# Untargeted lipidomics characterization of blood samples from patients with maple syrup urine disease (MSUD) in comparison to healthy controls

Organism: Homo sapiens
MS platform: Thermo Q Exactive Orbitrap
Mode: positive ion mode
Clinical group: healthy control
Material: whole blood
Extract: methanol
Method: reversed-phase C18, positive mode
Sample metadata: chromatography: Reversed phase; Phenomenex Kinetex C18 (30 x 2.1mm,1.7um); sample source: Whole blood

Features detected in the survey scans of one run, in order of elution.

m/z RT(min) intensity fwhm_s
1077.5793 1.51 6.3e4 5
277.2162 1.51 5.9e4 12
614.4837 1.53 2.8e5 18
622.4078 1.53 2.8e5 8
309.2423 1.53 2.0e5 8
620.3919 1.53 1.2e5 7
566.3454 1.53 1.2e5 5
706.3916 1.53 3.1e4 12
570.4574 1.55 3.3e5 25
445.3095 1.55 3.1e5 5
690.4324 1.55 1.9e5 5
518.2647 1.55 1.9e5 5
462.2977 1.55 1.8e5 5
503.3328 1.55 9.5e4 7
664.4186 1.55 8.1e4 13
727.4023 1.55 7.6e4 5
473.2649 1.55 5.2e4 41
720.4077 1.55 5.2e4 6
207.1592 1.55 4.6e4 142
228.2323 1.55 4.3e4 44
591.3863 1.55 3.6e4 8
699.1829 1.55 3.0e4 8
327.0780 1.55 2.5e4 45
915.5052 1.55 2.4e4 8
580.3613 1.57 4.0e5 8
526.4310 1.57 3.6e5 25
578.3456 1.57 3.0e5 5
666.3976 1.57 2.2e5 5
832.5682 1.57 2.1e5 14
680.4492 1.57 1.1e5 9
552.3055 1.57 7.4e4 5
415.2823 1.57 5.1e4 25
311.2944 1.57 4.6e4 41
664.3825 1.57 4.5e4 17
464.3729 1.57 3.5e4 8
140.0682 1.57 3.1e4 7
685.2032 1.57 2.9e4 71
476.3583 1.57 2.7e4 17
1103.5941 1.57 2.6e4 8
302.1962 1.57 2.4e4 8
548.3124 1.59 1.8e5 5
303.2319 1.59 1.7e5 4
397.3103 1.59 1.5e5 7
706.4646 1.59 1.4e5 5
1165.5953 1.59 1.3e5 9
692.4493 1.59 1.3e5 8
522.3215 1.59 1.0e5 8
427.2990 1.59 7.3e4 5
355.2822 1.59 6.9e4 25
582.3765 1.59 5.2e4 10
371.2558 1.59 5.2e4 18
646.4083 1.59 4.5e4 5
592.3621 1.59 4.3e4 8
202.1802 1.59 3.9e4 64
746.4591 1.59 2.9e4 8
227.1279 1.59 2.6e4 8
482.4050 1.61 3.8e5 26
704.4483 1.61 3.7e5 5
506.3611 1.61 2.3e5 5
336.3262 1.61 1.9e5 4
412.3899 1.61 1.5e5 4
562.8350 1.61 1.4e5 5
350.3265 1.61 1.3e5 28
678.3979 1.61 1.2e5 8
273.1672 1.61 1.2e5 43
741.5187 1.61 1.1e5 5
368.3526 1.61 1.0e5 5
317.2477 1.61 1.0e5 5
377.3262 1.61 8.8e4 32
215.1254 1.61 5.3e4 37
311.1041 1.61 5.0e4 39
381.3155 1.61 4.9e4 8
151.0966 1.61 4.6e4 77
459.3080 1.61 4.4e4 25
450.2772 1.61 4.3e4 16
173.0784 1.61 3.8e4 20
416.3737 1.61 3.6e4 12
193.1436 1.61 2.9e4 71
186.1126 1.61 2.4e4 45
694.4655 1.64 3.9e5 8
536.3352 1.64 3.8e5 7
1123.6615 1.64 2.7e5 5
394.3529 1.64 2.5e5 25
506.3248 1.64 1.8e5 5
916.5172 1.64 1.2e5 22
410.3746 1.64 1.1e5 7
251.0467 1.64 9.6e4 28
690.3981 1.64 9.3e4 4
599.4997 1.64 8.8e4 5
327.2311 1.64 7.9e4 7
360.3626 1.64 7.8e4 13
541.4486 1.64 5.8e4 12
495.4045 1.64 4.6e4 5
402.3215 1.64 4.5e4 34
675.5078 1.64 4.2e4 5
520.5093 1.64 3.1e4 72
464.4312 1.64 2.9e4 13
172.1333 1.64 2.7e4 73
246.1701 1.64 2.7e4 13
358.2776 1.66 1.5e5 5
